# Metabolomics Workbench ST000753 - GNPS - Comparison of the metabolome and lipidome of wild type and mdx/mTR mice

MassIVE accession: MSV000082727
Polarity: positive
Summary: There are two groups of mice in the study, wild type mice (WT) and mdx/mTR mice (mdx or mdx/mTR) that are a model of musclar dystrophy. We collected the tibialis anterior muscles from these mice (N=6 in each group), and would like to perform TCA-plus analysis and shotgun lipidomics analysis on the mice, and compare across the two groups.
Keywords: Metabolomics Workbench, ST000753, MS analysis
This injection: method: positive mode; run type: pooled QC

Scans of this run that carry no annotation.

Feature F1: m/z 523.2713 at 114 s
MZ:
523.2674, 184.0717, 505.3466, 185.0759, 59.0621, 104.1076, 105.1092, 521.6935, 86.0977, 166.0640, 340.2917, 504.3563, 124.9987
relative abundance:
100, 62, 30, 17, 16, 13, 4, 3, 3, 2, 2, 2, 2

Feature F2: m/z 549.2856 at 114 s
MZ:
549.2902, 532.2781, 59.0627, 119.0841, 184.0745, 490.2397, 435.1704, 437.1926, 133.0634, 398.2055, 185.0787, 307.1172, 531.3555, 489.2718, 412.1744, 120.0847, 235.1438, 308.1190
relative abundance:
100, 25, 6, 5, 5, 3, 3, 3, 2, 2, 1, 1, 1, 1, 1, 1, 1, 1

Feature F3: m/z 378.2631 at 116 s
MZ:
319.1931, 378.2644, 100.1120, 320.1994, 170.9926, 83.0859, 241.1185, 191.1182, 257.9709, 217.0585
relative abundance:
100, 28, 24, 4, 2, 2, 2, 2, 1, 1

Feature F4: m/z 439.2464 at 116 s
MZ:
319.1957, 439.2482, 379.2144, 267.2870, 263.1262, 320.1948, 135.0798, 207.1046, 133.0635, 285.2952, 421.2993, 379.1363, 422.3558, 305.1765, 284.3042, 379.2502, 365.2646, 159.1149
relative abundance:
100, 84, 21, 12, 8, 7, 7, 6, 6, 5, 5, 4, 3, 3, 3, 3, 3, 3

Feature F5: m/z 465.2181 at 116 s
MZ:
235.1470, 331.1444, 237.1652, 448.2305, 281.1104, 197.0747, 220.1294, 223.1415, 283.0467, 119.0859, 313.1303, 167.0582, 223.1544, 448.1372, 434.2563, 409.1054, 405.3088, 405.1744
relative abundance:
100, 81, 37, 27, 17, 16, 16, 10, 10, 8, 7, 6, 6, 6, 6, 5, 5, 5

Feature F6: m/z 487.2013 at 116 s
MZ:
487.1971, 219.0507, 353.1181, 301.1348, 353.1366
relative abundance:
100, 11, 4, 2, 1

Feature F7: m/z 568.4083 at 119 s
MZ:
510.3555, 568.4090, 184.0730, 492.3434, 104.1070
relative abundance:
100, 15, 11, 7, 2

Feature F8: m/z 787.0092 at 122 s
MZ:
532.3378, 787.0076, 473.2633, 510.3661, 104.1064, 530.6653, 533.3538, 533.3274, 511.3739
relative abundance:
100, 25, 18, 7, 3, 3, 1, 1, 1

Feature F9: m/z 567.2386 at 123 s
MZ:
567.2369, 59.0620, 526.2314, 510.3466, 509.1751, 184.0750, 325.1547, 314.2829, 482.2685
relative abundance:
100, 13, 7, 3, 1, 1, 1, 1, 1

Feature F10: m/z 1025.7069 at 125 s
MZ:
1025.7106, 493.3506, 494.3482, 492.3449, 495.3461, 516.3613, 532.3427, 104.1076, 516.3873, 532.3076, 457.2896, 1008.7285, 965.5656
relative abundance:
100, 15, 13, 10, 4, 4, 1, 1, 1, 1, 1, 1, 1

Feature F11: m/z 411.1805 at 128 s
MZ:
411.1812, 133.0658, 296.1843, 89.0621, 133.0880, 304.6987, 351.1320, 243.1098, 187.1098, 310.1862, 296.1710, 277.1101, 215.1098, 199.1228, 59.0726, 135.0771, 277.0925, 119.0870
relative abundance:
100, 61, 18, 11, 7, 6, 6, 5, 4, 4, 4, 4, 4, 3, 3, 3, 3, 3

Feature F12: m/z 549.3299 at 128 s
MZ:
532.2780, 119.0861, 120.0895, 398.2045, 263.1284, 264.1315, 412.1833, 133.0654, 489.2183, 397.2010, 377.0902, 531.2750, 307.1196, 308.1215, 411.1795, 134.0685, 433.1551, 321.0291
relative abundance:
100, 33, 14, 13, 9, 8, 8, 8, 7, 6, 5, 3, 3, 3, 3, 3, 2, 2

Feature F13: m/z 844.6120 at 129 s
MZ:
314.3417, 844.6083, 356.2854, 355.2823, 784.4045, 826.5066, 808.4854, 826.5588
relative abundance:
100, 25, 7, 6, 2, 2, 1, 1

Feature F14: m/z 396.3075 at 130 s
MZ:
295.1934, 379.3345, 355.2187, 197.1270, 379.2830, 287.2428, 196.1258, 336.2236, 195.1220, 269.2267, 89.0585, 313.2066, 305.2491, 187.1444, 134.0884, 361.2859, 294.2698, 354.2291
relative abundance:
100, 17, 17, 9, 9, 8, 8, 7, 6, 5, 3, 3, 3, 2, 2, 2, 2, 2

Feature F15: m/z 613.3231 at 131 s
MZ:
553.2521, 613.3276, 335.1247, 335.1411, 553.4351, 301.1461, 296.1953, 488.0455, 335.2680, 83.0612, 125.1019, 335.2468, 554.2365, 295.2062, 553.4500, 235.1598, 125.1129, 301.2171
relative abundance:
100, 59, 25, 14, 11, 7, 6, 6, 6, 5, 4, 4, 4, 3, 2, 2, 2, 2

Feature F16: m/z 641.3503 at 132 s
MZ:
641.3588, 111.0918, 363.2607, 301.1404, 464.3471, 624.3330, 153.1324, 555.2853, 605.3654, 605.3359, 581.2310, 581.2906, 510.3630
relative abundance:
100, 52, 8, 7, 6, 5, 4, 3, 2, 2, 2, 1, 1

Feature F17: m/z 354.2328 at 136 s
MZ:
295.1935, 354.2307, 336.3013, 296.2027, 337.2218, 336.2277, 337.3071, 337.2351, 337.2740, 313.2162, 279.1201, 135.1154, 313.1949
relative abundance:
100, 34, 9, 8, 8, 7, 7, 2, 2, 2, 1, 1, 1

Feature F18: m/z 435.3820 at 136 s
MZ:
377.1999, 295.2006, 59.0625, 375.3248, 229.0013, 377.2173, 394.1825, 386.2838, 218.1540, 377.1303, 377.2654, 296.2007, 121.0994, 183.0385, 102.1271, 400.3291, 391.2233, 80.9493
relative abundance:
100, 84, 76, 53, 32, 30, 24, 24, 18, 18, 18, 16, 13, 12, 12, 12, 12, 8

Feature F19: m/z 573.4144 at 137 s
MZ:
573.4169, 453.1791, 256.9609, 295.1990, 471.2003, 513.2004, 261.0397, 513.1132, 317.1900, 317.1826, 556.3223, 513.2660, 59.0647, 217.0526, 261.0547
relative abundance:
100, 15, 2, 2, 2, 1, 1, 1, 1, 1, 1, 1, 1, 1, 1

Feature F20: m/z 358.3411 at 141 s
MZ:
358.3442, 59.0623, 341.0938, 256.9642, 323.2851, 341.2636, 341.2888, 247.0495, 152.0591, 251.0407, 229.0384, 88.1106, 91.0537, 165.0687
relative abundance:
100, 80, 43, 11, 3, 2, 2, 2, 2, 1, 1, 1, 1, 1

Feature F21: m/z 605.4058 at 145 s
MZ:
605.4004, 327.2268, 301.1414, 547.3567, 488.2817, 488.3066, 487.2776, 464.3386, 546.3596, 464.3611, 323.2119, 561.2438, 242.2483, 545.2069, 322.2086, 544.1907, 442.3330, 321.2060
relative abundance:
100, 28, 14, 11, 4, 2, 1, 1, 1, 1, 1, 1, 1, 1, 1, 1, 1, 1

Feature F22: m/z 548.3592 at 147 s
MZ:
548.3575, 531.2726, 489.2823, 119.0857, 488.2829, 397.1968, 133.0639, 411.1796, 263.1296, 104.1069, 307.1193, 341.3025, 105.1080, 235.1469, 146.9818, 343.3164, 243.0999, 487.2855
relative abundance:
100, 51, 29, 12, 7, 5, 4, 3, 3, 2, 2, 1, 1, 1, 1, 1, 1, 1

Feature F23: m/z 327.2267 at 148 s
MZ:
327.2281, 98.9834, 174.9915, 62.0611, 153.0719, 59.0591, 310.2811, 215.0260, 250.9989, 309.2740, 152.0643, 309.3050, 77.0403
relative abundance:
100, 2, 2, 1, 1, 1, 1, 1, 1, 1, 1, 1, 1

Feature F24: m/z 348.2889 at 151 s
MZ:
348.2863, 313.2737, 331.2813, 239.2380, 235.1493, 257.2446, 221.2319, 269.2430, 313.1629, 330.9980, 71.0862, 113.0587, 331.1482, 176.9819, 174.9868, 57.0712, 95.0864, 83.0853
relative abundance:
100, 26, 19, 5, 4, 2, 2, 1, 1, 1, 1, 1, 1, 1, 1, 1, 1, 1

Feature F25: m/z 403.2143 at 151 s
MZ:
403.2114, 321.2119, 362.2346, 329.1743, 255.1154, 339.2110, 361.2060, 125.1062, 367.3335, 59.0634, 385.3086, 368.3066, 343.1941, 123.1109, 197.0779, 343.2941, 59.0715, 386.3316
relative abundance:
100, 63, 8, 6, 6, 4, 4, 4, 4, 3, 3, 3, 3, 2, 2, 2, 1, 1

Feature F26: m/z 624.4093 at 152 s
MZ:
624.4053, 59.0635, 520.2773, 526.3337, 562.3256, 526.2881, 461.2675, 562.2921, 562.3513, 524.3747, 504.2843, 542.2515, 526.3732, 504.3049, 564.3264, 548.3637, 295.0982
relative abundance:
100, 17, 10, 8, 7, 5, 4, 3, 3, 3, 3, 2, 2, 2, 1, 1, 1

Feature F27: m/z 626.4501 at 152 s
MZ:
626.4424, 348.2854, 301.1423, 582.2452, 279.1569, 525.3699, 609.4297, 609.2468, 516.2680, 516.2913, 149.0253, 348.2610, 279.1682, 268.2889, 59.0653, 59.0594
relative abundance:
100, 37, 33, 19, 17, 10, 9, 6, 6, 6, 5, 5, 4, 3, 1, 1

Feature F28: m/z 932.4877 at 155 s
MZ:
637.3036, 654.3312, 932.4819, 581.2402, 279.1574
relative abundance:
100, 60, 19, 8, 2

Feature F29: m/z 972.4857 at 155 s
MZ:
637.3038, 654.3306, 972.4795, 581.2413, 638.3076, 525.1777
relative abundance:
100, 37, 34, 12, 2, 1

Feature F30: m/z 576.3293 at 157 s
MZ:
576.3340, 531.2744, 119.0844, 397.2072, 133.0647, 307.1259, 535.2297, 237.1611, 411.1788, 263.1273, 411.2003, 280.1687, 184.0768, 235.1522, 149.0249, 541.0364, 206.0811, 279.1585
relative abundance:
100, 77, 20, 8, 7, 5, 3, 3, 3, 3, 2, 2, 2, 2, 2, 2, 2, 1
